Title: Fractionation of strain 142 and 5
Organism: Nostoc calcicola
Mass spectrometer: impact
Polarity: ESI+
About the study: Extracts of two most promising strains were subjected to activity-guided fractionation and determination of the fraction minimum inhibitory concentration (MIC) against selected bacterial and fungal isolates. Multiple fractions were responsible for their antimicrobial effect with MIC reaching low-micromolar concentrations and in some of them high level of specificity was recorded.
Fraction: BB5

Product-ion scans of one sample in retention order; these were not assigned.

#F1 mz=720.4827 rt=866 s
m/e:
117.0918, 155.0989, 177.1156, 184.0745, 333.2045, 334.2155, 409.1650, 410.1686, 411.1741, 720.4860
I(rel):
14, 4, 7, 29, 25, 5, 100, 43, 12, 13

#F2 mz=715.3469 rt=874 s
m/e:
117.0925, 133.0857, 331.1897, 409.1654, 410.1688, 411.1694, 553.3936
I(rel):
4, 4, 12, 100, 24, 3, 2

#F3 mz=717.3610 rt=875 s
m/e:
117.0912, 133.0866, 166.0915, 177.1130, 184.0734, 221.1452, 283.1551, 331.1900, 332.1964, 333.2109, 409.1652, 410.1687, 411.1648
I(rel):
4, 5, 2, 4, 3, 2, 2, 22, 5, 6, 100, 22, 5

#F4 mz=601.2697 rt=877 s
m/e:
133.0855, 557.2783, 583.2645, 599.4547, 601.2698
I(rel):
4, 3, 4, 25, 100

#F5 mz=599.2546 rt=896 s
m/e:
117.0932, 133.0864, 555.2659, 556.2675, 597.3434, 599.2554
I(rel):
6, 4, 14, 3, 3, 100

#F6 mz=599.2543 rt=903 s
m/e:
133.0873, 155.1012, 177.1161, 555.2640, 556.2762, 571.2546, 599.2553
I(rel):
3, 2, 2, 5, 2, 2, 100

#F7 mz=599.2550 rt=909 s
m/e:
102.0689, 117.0910, 124.0841, 133.0874, 177.1123, 555.2670, 599.2546
I(rel):
1, 4, 1, 2, 2, 3, 100

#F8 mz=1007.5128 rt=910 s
m/e:
1007.5121
I(rel):
100

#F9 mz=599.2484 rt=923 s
m/e:
117.0916, 133.0867, 175.1366, 177.1114, 555.2677, 599.2543
I(rel):
10, 11, 3, 6, 4, 100

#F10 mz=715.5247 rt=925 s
m/e:
117.0919, 124.0825, 133.0872, 155.0994, 175.1355, 177.1129, 210.1160, 221.1400, 233.1770, 329.1754, 330.1813, 331.1953, 333.2067, 409.1772, 410.1833, 713.3493
I(rel):
21, 12, 23, 12, 6, 20, 5, 8, 5, 26, 5, 9, 100, 69, 9, 12

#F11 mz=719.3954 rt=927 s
m/e:
117.0929, 133.0860, 175.1351, 177.1137, 184.0751, 333.2067, 334.2106, 335.2168, 409.1782, 410.1817, 450.2051
I(rel):
1, 2, 1, 1, 3, 100, 21, 2, 38, 7, 2

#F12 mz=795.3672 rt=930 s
m/e:
117.0920, 124.0822, 133.0862, 146.0940, 155.1018, 177.1130, 221.1376, 243.1558, 325.2384, 407.2444, 408.2453, 409.1773, 410.1803, 450.2119, 616.4623, 778.5125
I(rel):
5, 5, 5, 6, 4, 8, 5, 4, 5, 12, 6, 100, 21, 5, 4, 5

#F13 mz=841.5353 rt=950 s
m/e:
117.0924, 133.0863, 175.1353, 177.1122, 199.1254, 839.5082, 841.5323
I(rel):
14, 13, 5, 8, 5, 7, 100

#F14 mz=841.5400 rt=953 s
m/e:
117.0910, 133.0885, 175.1372, 177.1149, 188.1055, 210.1201, 839.5160, 841.5312
I(rel):
9, 9, 7, 18, 5, 6, 10, 100

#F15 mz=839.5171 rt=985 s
m/e:
117.0923, 124.0813, 133.0860, 155.0994, 166.0914, 177.1127, 188.1018, 221.1402, 415.2417, 837.5006, 837.9170, 839.5177
I(rel):
10, 9, 5, 5, 5, 16, 4, 5, 4, 46, 6, 100

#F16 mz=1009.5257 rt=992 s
m/e:
117.0916, 133.0879, 177.1157, 221.1360, 1007.5546, 1008.0082, 1009.5259
I(rel):
1, 1, 1, 1, 2, 1, 100

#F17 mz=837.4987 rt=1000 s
m/e:
117.0930, 133.0871, 155.1002, 175.1349, 177.1171, 188.1050, 221.1391, 232.1307, 233.1770, 835.1116, 835.4905, 835.6214, 837.5050
I(rel):
9, 12, 5, 4, 11, 5, 4, 3, 3, 4, 18, 9, 100

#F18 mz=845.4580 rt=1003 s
m/e:
117.0915, 124.0816, 133.0868, 144.0815, 166.0919, 175.1338, 177.1138, 184.0758, 188.1015, 221.1401, 233.1747, 243.1535, 737.5038, 843.5495, 845.4559
I(rel):
8, 2, 8, 2, 4, 4, 7, 2, 2, 4, 4, 2, 2, 4, 100

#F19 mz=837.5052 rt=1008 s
m/e:
117.0913, 124.0811, 133.0872, 155.1004, 166.0916, 175.1336, 177.1134, 210.1181, 221.1400, 232.1310, 233.1778, 243.1510, 244.1658, 835.1105, 835.4857, 835.6011, 837.5050
I(rel):
13, 5, 9, 5, 7, 4, 9, 3, 7, 3, 3, 3, 3, 4, 23, 6, 100

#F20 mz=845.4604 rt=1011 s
m/e:
117.0923, 133.0865, 146.0949, 175.1352, 177.1128, 199.1235, 221.1383, 232.1321, 243.1563, 621.4121, 843.4467, 843.5486, 845.4576
I(rel):
22, 14, 8, 12, 12, 9, 8, 10, 5, 6, 7, 9, 100

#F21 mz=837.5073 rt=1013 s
m/e:
89.0616, 117.0911, 125.1311, 133.0881, 144.0785, 155.0986, 166.0930, 175.1364, 177.1141, 191.1323, 210.1178, 221.1385, 232.1326, 243.1532, 835.0983, 835.4937, 835.6208, 835.9547, 837.5057
I(rel):
5, 10, 2, 9, 2, 3, 2, 4, 7, 2, 2, 3, 4, 2, 3, 14, 8, 2, 100

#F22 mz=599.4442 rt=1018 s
m/e:
102.0689, 115.0792, 117.0927, 124.0823, 133.0878, 144.0817, 146.0945, 155.0998, 166.0900, 175.1350, 177.1152, 221.1360, 275.2049, 289.1791, 555.2628, 583.4368
I(rel):
43, 16, 53, 36, 100, 14, 25, 20, 17, 25, 33, 19, 12, 24, 13, 30

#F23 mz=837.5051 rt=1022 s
m/e:
102.0701, 111.1190, 115.0771, 117.0930, 124.0821, 131.0709, 133.0867, 144.0774, 155.1010, 166.0925, 175.1353, 177.1128, 188.1053, 199.1264, 221.1397, 233.1767, 525.3579, 835.1068, 835.4849, 835.6201, 837.5049
I(rel):
1, 1, 1, 5, 1, 1, 4, 1, 1, 1, 2, 4, 2, 2, 3, 1, 1, 2, 9, 4, 100

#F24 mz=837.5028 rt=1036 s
m/e:
102.0683, 111.1193, 117.0929, 124.0794, 133.0864, 146.0976, 155.1010, 166.0898, 168.1092, 175.1366, 176.1372, 177.1149, 188.1034, 199.1265, 210.1188, 221.1412, 232.1347, 265.1669, 382.1805, 545.2454, 835.1095, 835.4845, 835.6171, 837.5048
I(rel):
1, 1, 5, 2, 8, 1, 4, 2, 1, 4, 1, 7, 2, 2, 1, 3, 2, 1, 2, 1, 2, 19, 5, 100

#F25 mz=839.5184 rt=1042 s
m/e:
102.0674, 117.0920, 124.0799, 133.0875, 144.0791, 146.0947, 155.0990, 166.0908, 168.1077, 175.1355, 177.1126, 188.1055, 199.1268, 210.1150, 221.1417, 251.1900, 276.1562, 511.2855, 545.2432, 547.2489, 795.5499, 837.5012, 837.9282, 839.5195
I(rel):
2, 10, 2, 8, 2, 4, 2, 2, 1, 4, 6, 2, 3, 3, 4, 1, 1, 2, 1, 4, 1, 32, 2, 100

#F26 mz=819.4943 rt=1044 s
m/e:
102.0685, 117.0925, 124.0803, 131.0751, 133.0872, 144.0761, 146.0945, 155.1003, 166.0927, 175.1344, 177.1146, 188.1051, 199.1263, 210.1183, 221.1431, 243.1497, 254.1428, 265.1588, 621.4166, 795.5389, 817.4810, 819.4938
I(rel):
3, 7, 2, 1, 11, 2, 2, 6, 5, 6, 6, 3, 4, 1, 3, 2, 3, 2, 1, 2, 12, 100

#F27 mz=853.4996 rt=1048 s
m/e:
111.1201, 117.0924, 133.0868, 144.0785, 146.0952, 155.1008, 166.0902, 175.1338, 177.1140, 186.1229, 188.1043, 190.1252, 199.1292, 210.1164, 221.1384, 232.1296, 233.1757, 243.1547, 493.2482, 626.2842, 710.3747, 751.3929, 752.3953, 851.4688, 851.5912, 851.9308, 853.4996
I(rel):
1, 7, 8, 1, 2, 2, 3, 2, 6, 1, 3, 1, 2, 2, 3, 2, 2, 1, 1, 1, 1, 9, 2, 5, 2, 2, 100

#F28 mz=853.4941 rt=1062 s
m/e:
117.0926, 118.0955, 124.0824, 125.1351, 133.0872, 144.0795, 146.0940, 155.0996, 166.0921, 175.1341, 177.1127, 188.1056, 199.1279, 210.1187, 221.1408, 233.1784, 243.1529, 254.1444, 265.1671, 276.1586, 291.2220, 751.3993, 752.4048, 819.4887, 851.4747, 851.9200, 853.4998
I(rel):
7, 2, 3, 2, 13, 3, 2, 4, 3, 7, 12, 6, 2, 3, 4, 2, 1, 2, 2, 2, 1, 15, 5, 2, 11, 2, 100

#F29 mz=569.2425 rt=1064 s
m/e:
102.0678, 115.0749, 117.0926, 124.0817, 133.0882, 155.1026, 175.1335, 177.1135, 187.1127, 199.1288, 371.2200, 551.2366, 567.2645, 569.2452
I(rel):
14, 6, 17, 16, 40, 10, 7, 16, 9, 5, 5, 9, 14, 100

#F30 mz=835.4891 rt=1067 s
m/e:
102.0677, 111.1187, 117.0926, 124.0823, 133.0868, 144.0785, 155.1022, 166.0926, 168.1113, 175.1342, 176.1367, 177.1141, 188.1043, 210.1212, 221.1404, 229.1449, 233.1784, 276.1602, 311.2589, 733.3845, 737.5033, 817.4867, 833.4694, 835.4903
I(rel):
1, 1, 5, 1, 4, 1, 1, 1, 1, 3, 1, 3, 1, 1, 2, 1, 1, 1, 1, 1, 1, 1, 3, 100
